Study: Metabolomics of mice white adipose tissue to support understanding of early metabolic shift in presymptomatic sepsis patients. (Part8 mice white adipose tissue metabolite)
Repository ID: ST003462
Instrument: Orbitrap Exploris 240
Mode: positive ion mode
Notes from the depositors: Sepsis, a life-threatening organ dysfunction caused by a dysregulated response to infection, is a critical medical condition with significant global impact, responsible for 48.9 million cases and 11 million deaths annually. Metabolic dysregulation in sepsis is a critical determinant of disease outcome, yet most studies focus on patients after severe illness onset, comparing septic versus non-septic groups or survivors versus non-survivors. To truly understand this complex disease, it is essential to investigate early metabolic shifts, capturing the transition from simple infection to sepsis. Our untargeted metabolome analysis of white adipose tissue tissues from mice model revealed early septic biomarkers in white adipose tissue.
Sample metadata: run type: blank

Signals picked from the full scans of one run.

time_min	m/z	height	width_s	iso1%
8.53	217.159	8.9e4	5	-
8.53	99.080	8.6e4	23	-
8.53	287.149	7.3e4	5	-
8.53	207.159	7.0e4	13	-
8.53	150.027	6.7e4	9	-
8.53	84.044	6.1e4	14	-
8.54	320.243	4.3e5	6	-
8.54	230.211	4.1e5	4	-
8.54	367.245	1.8e5	5	-
8.54	313.237	1.6e5	6	-
8.54	335.220	1.1e5	3	-
8.54	215.164	1.0e5	15	-
8.54	103.075	1.0e5	7	-
8.54	96.044	6.8e4	16	-
8.54	144.066	6.8e4	6	-
8.54	438.379	6.6e4	16	-
8.54	323.916	6.4e4	11	-
8.55	327.253	1.9e5	4	-
8.55	298.877	1.3e5	53	-
8.55	98.079	8.4e4	25	-
8.55	309.242	7.8e4	6	-
8.55	267.158	7.6e4	3	-
8.55	70.065	7.0e4	11	-
8.55	424.363	6.9e4	14	-
8.56	253.214	2.7e5	8	-
8.56	594.396	1.6e5	3	-
8.56	281.173	9.8e4	7	-
8.56	395.364	8.4e4	3	-
8.56	241.180	7.2e4	8	-
8.56	125.032	6.5e4	9	-
8.57	382.295	1.7e5	3	-
8.57	339.217	1.2e5	3	-
8.57	625.382	1.1e5	3	-
8.57	219.195	9.2e4	4	-
8.57	183.138	8.8e4	21	-
8.57	193.143	8.7e4	14	-
8.57	206.988	5.5e4	7	-
8.58	581.356	1.2e5	3	-
8.58	559.342	1.1e5	3	-
8.58	603.369	9.2e4	3	-
8.58	288.253	7.5e4	4	-
8.58	139.075	6.0e4	4	-
8.59	537.330	1.1e5	5	-
8.59	294.920	7.4e4	5	-
8.59	207.138	6.2e4	5	-
8.59	267.232	5.1e4	5	-
8.60	414.227	1.2e5	3	-
8.60	298.207	9.6e4	19	-
8.60	258.214	7.7e4	8	-
8.60	403.233	7.6e4	20	-
8.61	241.216	1.8e5	18	-
8.61	236.072	9.5e4	39	-
8.61	70.073	6.1e4	5	-
8.62	152.969	6.8e4	9	-
8.64	279.195	1.2e5	7	-
8.64	364.834	1.0e5	23	-
8.64	520.333	7.9e4	6	-
8.64	265.179	6.5e4	4	-
8.65	247.167	1.6e5	3	-
8.65	415.211	1.1e5	14	-
8.65	564.359	7.8e4	10	-
8.65	287.269	7.4e4	9	-
8.65	288.290	6.5e4	9	-
8.66	426.319	1.2e5	3	-
8.66	328.212	1.2e5	3	-
8.66	72.044	7.6e4	22	-
8.66	495.224	6.8e4	7	-
8.66	251.164	5.5e4	6	-
8.67	101.060	3.2e5	5	-
8.67	255.123	1.5e5	3	-
8.67	233.190	1.1e5	11	-
8.67	133.050	1.0e5	3	-
8.67	331.889	6.3e4	7	-
8.67	517.778	6.3e4	5	-
8.68	316.321	2.0e5	3	-
8.68	281.138	1.5e5	5	-
8.68	437.194	1.4e5	5	-
8.68	425.774	1.2e5	9	55
8.68	522.753	7.5e4	7	-
8.68	294.920	7.1e4	5	-
8.68	369.261	7.0e4	3	-
8.69	685.436	1.3e5	53	-
8.69	565.354	8.9e4	18	-
8.69	579.361	8.6e4	9	-
8.69	187.133	8.3e4	14	-
8.69	537.536	6.1e4	9	-
8.69	218.211	5.7e4	5	-
8.70	332.279	5.0e5	3	-
8.70	297.242	4.9e5	3	-
8.70	382.296	4.8e5	3	-
8.70	279.232	4.5e5	4	-
8.70	337.235	3.8e5	3	-
8.70	315.253	3.3e5	4	-
8.70	163.148	1.3e5	5	-
8.70	654.259	1.0e5	29	-
8.70	565.567	9.4e4	14	-
8.70	174.962	7.6e4	13	-
8.70	587.367	7.3e4	5	-
8.70	311.258	7.3e4	3	-
8.70	287.149	6.6e4	7	-
8.71	87.084	1.9e5	6	-
8.71	181.159	1.8e5	5	-
8.71	477.301	9.1e4	5	-
8.71	103.050	6.9e4	10	-
8.71	503.822	6.6e4	10	-
8.71	387.214	5.6e4	6	-
8.72	553.408	1.2e5	42	-
8.72	96.044	7.0e4	3	-
8.72	468.390	6.5e4	11	-
8.73	222.112	1.8e5	60	-
8.73	221.190	1.8e5	6	-
8.73	454.767	6.5e4	7	-
8.74	186.185	2.1e5	4	-
8.74	368.425	9.5e4	24	-
8.74	143.107	8.5e4	7	-
8.74	175.090	8.3e4	20	-
8.74	253.143	8.0e4	5	-
8.74	281.912	6.5e4	4	-
8.74	135.102	5.5e4	3	-
8.76	219.174	4.0e5	8	-
8.76	163.075	3.4e5	4	-
8.76	308.936	2.2e5	68	-
8.76	288.253	1.7e5	4	-
8.76	512.795	7.8e4	14	-
8.76	196.126	5.5e4	9	-
8.77	98.984	3.8e5	3	-
8.77	279.204	3.6e5	3	-
8.77	211.109	3.2e5	3	-
8.77	353.266	3.0e5	60	-
8.77	177.127	2.9e5	3	-
8.77	193.122	1.7e5	3	-
8.77	332.292	1.3e5	4	-
8.77	444.807	1.2e5	55	-
8.77	226.141	1.1e5	28	-
8.77	190.077	9.9e4	28	-
8.77	491.309	8.7e4	9	-
8.77	163.112	7.6e4	3	-
8.78	391.284	2.8e5	65	-
8.78	664.457	2.2e5	60	-
8.78	331.284	2.1e5	59	-
8.78	311.314	1.6e5	3	-
8.78	371.315	1.5e5	58	-
8.78	269.247	1.3e5	53	-
8.79	419.316	2.9e5	58	-
8.79	269.211	2.2e5	2	-
8.79	176.119	1.7e5	6	-
8.80	613.170	3.5e5	5	-
8.81	428.332	4.1e5	3	-
8.81	394.325	3.9e5	3	-
8.81	516.268	3.7e5	3	-
8.81	210.668	3.5e5	3	-
8.81	614.173	3.2e5	4	-
8.81	426.322	3.1e5	4	-
8.81	119.959	2.9e5	8	-
8.81	760.584	2.6e5	8	-
8.82	503.290	4.8e5	5	-
8.82	846.611	4.3e5	3	-
8.82	427.327	3.9e5	4	-
8.82	509.389	3.7e5	3	-
8.82	411.330	3.6e5	3	-
8.82	856.675	3.5e5	3	-
8.82	91.961	3.3e5	3	-
8.82	210.662	2.0e5	3	-
8.82	548.452	1.7e5	7	-
8.83	499.264	4.3e5	5	-
8.83	497.272	4.0e5	5	-
8.83	603.214	3.0e5	5	-
8.83	635.152	2.9e5	5	-
8.83	498.257	2.5e5	4	-
8.83	271.238	1.9e5	4	-
8.85	239.070	3.7e5	3	-
8.85	99.044	1.1e5	5	-
8.86	248.258	4.5e5	3	-
8.86	92.058	3.5e5	3	-
8.86	310.201	3.0e5	3	-
8.86	351.099	2.2e5	3	-
8.86	344.186	1.9e5	3	-
8.86	87.077	1.7e5	3	-
8.86	468.390	1.1e5	3	-
8.88	265.216	4.7e5	4	-
8.88	181.050	2.3e5	4	-
8.88	237.185	1.2e5	12	-
8.88	661.312	1.1e5	7	-
8.88	129.052	8.4e4	3	-
8.89	223.096	3.8e5	3	-
8.89	332.292	2.7e5	7	-
8.89	177.091	2.5e5	3	-
8.89	361.327	1.3e5	12	-
8.89	277.180	1.2e5	12	-
8.89	295.226	8.1e4	5	-
8.89	109.065	7.6e4	10	-
8.90	269.248	5.0e5	5	-
8.91	309.119	2.6e5	3	-
8.91	326.146	1.1e5	9	-
8.91	97.065	9.7e4	23	-
8.91	364.834	9.5e4	12	-
8.91	325.200	9.2e4	5	-
8.91	403.233	8.9e4	5	-
8.91	246.862	8.8e4	11	-
8.91	200.128	8.3e4	9	-
8.92	251.128	2.3e5	3	-
8.92	374.327	1.7e5	3	-
8.92	445.276	1.6e5	4	-
8.92	128.107	8.7e4	9	-
8.92	185.081	8.5e4	3	-
8.93	203.128	4.2e5	5	-
8.93	281.173	3.3e5	3	-
8.93	378.249	2.7e5	3	-
8.93	143.070	2.5e5	5	-
8.93	111.044	1.9e5	4	-
8.93	249.206	7.1e4	9	-
8.93	144.066	7.0e4	3	-
8.94	167.055	4.1e5	3	-
8.94	371.101	3.8e5	3	-
8.94	298.082	2.8e5	3	-
8.94	299.062	2.2e5	3	-
8.94	299.079	2.0e5	3	-
8.94	149.045	1.7e5	3	-
8.94	411.094	1.4e5	3	-
8.94	190.077	1.1e5	11	-
8.94	195.174	7.7e4	4	-
8.94	125.032	7.7e4	5	-
8.94	495.224	7.2e4	6	-
8.94	199.126	6.8e4	12	-
8.95	381.297	3.1e5	11	27
8.95	181.071	1.5e5	3	-
8.95	288.922	9.0e4	10	-
8.95	215.126	8.1e4	8	-
8.95	482.405	7.0e4	7	-
8.95	537.536	7.0e4	9	-
8.96	115.039	1.5e5	3	-
8.96	120.102	1.1e5	22	-
8.96	512.795	9.7e4	16	-
8.96	225.148	8.0e4	11	-
8.96	564.359	7.3e4	6	-
8.96	70.065	6.8e4	6	-
8.96	103.050	6.6e4	5	-
8.97	317.115	4.0e5	3	-
8.97	256.227	1.3e5	3	-
8.97	681.996	1.2e5	17	-
8.97	335.165	8.9e4	4	-
8.97	158.097	8.7e4	21	-
8.97	96.044	8.2e4	10	-
8.97	297.279	6.2e4	5	-
8.99	181.049	4.3e5	4	-
8.99	359.290	3.4e5	4	-
8.99	330.210	2.0e5	10	-
8.99	683.293	1.6e5	12	-
8.99	198.185	1.0e5	13	-
8.99	686.439	7.6e4	7	-
8.99	699.266	7.1e4	9	-
9.00	207.174	2.0e5	12	-
9.00	654.259	9.2e4	12	-
9.00	446.801	8.5e4	7	-
9.00	343.296	7.3e4	5	-
9.00	294.920	6.9e4	7	-
9.01	129.055	3.6e5	5	-
9.01	332.331	2.4e5	4	-
9.01	194.116	2.0e5	14	-
9.01	258.279	1.2e5	3	-
9.01	491.309	8.0e4	7	-
9.02	217.143	3.6e5	9	-
9.02	359.243	3.6e5	4	-
9.02	277.237	3.5e5	5	-
9.02	115.039	1.4e5	7	-
9.02	366.865	1.0e5	22	-
9.02	394.280	9.7e4	3	-
9.03	659.481	2.0e5	16	-
9.03	217.068	1.3e5	9	-
9.03	226.217	9.5e4	5	-
9.03	253.180	7.6e4	6	-
9.03	313.330	7.5e4	11	-
9.04	293.209	2.3e5	5	-
9.04	253.143	1.2e5	15	-
9.05	223.169	1.1e5	167	-
9.05	193.122	8.8e4	15	-
9.05	188.128	8.4e4	18	-
9.05	89.071	7.5e4	5	-
9.05	89.085	7.4e4	5	-
9.06	183.174	3.1e5	5	-
9.06	163.112	1.8e5	10	-
9.06	396.240	1.7e5	5	-
9.06	135.080	1.4e5	3	-
9.06	313.177	1.3e5	3	-
9.06	115.075	1.3e5	24	-
9.06	72.044	1.0e5	32	-
9.06	282.279	9.2e4	12	-
9.06	163.075	8.6e4	4	-
9.07	355.215	3.2e5	3	-
9.07	316.321	2.3e5	3	-
9.07	399.179	2.2e5	3	-
9.07	84.044	7.4e4	11	-
9.08	375.255	3.9e5	4	-
9.08	406.297	3.4e5	5	-
9.08	415.247	2.8e5	5	-
9.08	131.070	2.3e5	5	-
9.08	394.316	2.2e5	4	-
9.08	422.348	1.7e5	3	-
9.08	659.983	1.6e5	18	-
9.08	410.292	1.5e5	5	-
9.08	587.366	1.0e5	23	-
9.08	579.361	9.0e4	11	-
9.08	137.096	8.9e4	14	-
9.08	98.079	8.0e4	16	-
9.09	411.253	1.8e5	5	-
9.09	405.301	1.4e5	3	-
9.09	538.145	1.4e5	3	-
9.09	356.248	1.2e5	5	-
9.09	393.298	1.2e5	4	-
9.09	521.328	1.1e5	18	-
9.09	99.044	1.1e5	9	-
9.09	67.054	1.0e5	5	-
9.09	128.071	9.9e4	24	-
9.09	111.080	8.5e4	14	-
9.09	129.048	7.6e4	8	-
9.11	535.336	1.2e5	13	-
9.11	136.990	8.8e4	7	-
9.11	403.233	8.1e4	5	-
9.11	213.160	7.2e4	9	-
9.13	592.128	2.8e5	3	-
9.13	297.082	2.6e5	5	-
9.13	689.492	1.2e5	12	-
9.13	89.964	8.2e4	6	-
9.13	438.379	8.0e4	12	-
9.13	548.452	7.5e4	9	-
9.13	528.767	7.3e4	11	-
9.14	345.309	1.9e5	3	-
9.14	115.038	1.1e5	6	-
9.14	291.195	9.3e4	20	-
9.14	600.698	8.6e4	10	-
9.14	255.158	7.7e4	4	-
9.14	472.780	7.4e4	4	-
9.15	437.297	1.7e5	3	-
9.15	344.303	1.5e5	3	-
9.15	381.330	1.3e5	3	-
9.15	372.892	9.4e4	7	-
9.15	193.143	8.9e4	16	-
9.15	327.078	8.5e4	12	-
9.15	287.149	7.6e4	5	-
9.16	660.487	1.3e5	16	-
9.16	361.327	1.0e5	7	-
9.16	237.185	8.9e4	8	-
9.16	121.101	8.5e4	5	-
9.16	236.072	8.0e4	5	-
9.16	135.117	7.6e4	5	-
9.17	87.077	2.4e5	9	-
9.17	264.253	1.2e5	7	-
9.17	686.439	8.2e4	5	-
9.17	495.224	8.0e4	7	-
9.17	699.267	7.1e4	3	-
9.17	113.096	6.8e4	5	-
9.18	616.463	1.2e5	6	-
9.18	237.221	1.1e5	24	-
9.18	129.055	8.4e4	7	-
9.19	255.232	3.8e5	11	-
9.19	467.205	3.1e5	3	-
9.19	458.181	1.9e5	3	-
9.19	445.224	1.7e5	3	-
9.19	572.437	1.7e5	5	-
9.19	311.116	1.1e5	3	-
9.19	463.137	1.1e5	3	-
9.19	134.959	9.4e4	22	-
9.20	427.267	4.9e5	5	26
9.20	326.378	3.5e5	4	25
9.20	528.411	2.1e5	9	-
9.20	213.185	2.1e5	4	-
9.20	341.266	1.8e5	3	-
9.20	350.327	1.5e5	5	-
9.20	195.174	1.2e5	3	-
9.20	177.164	7.7e4	3	-
9.21	484.384	2.2e5	8	33
9.21	387.274	2.2e5	5	-
9.21	376.298	1.0e5	7	-
9.21	198.185	8.0e4	4	-
9.21	139.075	7.6e4	9	-
9.21	174.962	7.2e4	7	-
9.21	133.960	7.2e4	7	-
9.23	396.332	3.7e5	7	-
9.23	295.226	1.3e5	14	-
9.23	125.096	1.0e5	10	-
9.23	103.050	6.8e4	6	-
9.24	437.374	2.1e5	3	-
9.25	300.290	2.0e5	6	-
9.25	226.217	1.8e5	4	-
9.25	214.217	1.7e5	3	-
9.25	321.149	1.6e5	3	-
9.25	267.195	1.2e5	39	-
9.25	288.922	1.1e5	10	-
9.26	377.254	2.3e5	4	-
9.26	81.070	2.3e5	9	-
9.26	375.146	2.2e5	3	-
9.26	293.209	1.1e5	11	-
9.26	97.101	1.0e5	20	-
9.26	246.862	1.0e5	32	-
9.26	503.822	9.8e4	34	-
9.26	70.065	7.5e4	21	-
9.27	574.449	4.9e5	3	-
9.27	109.101	4.7e5	5	-
9.27	301.218	4.4e5	4	-
9.27	95.086	4.1e5	6	-
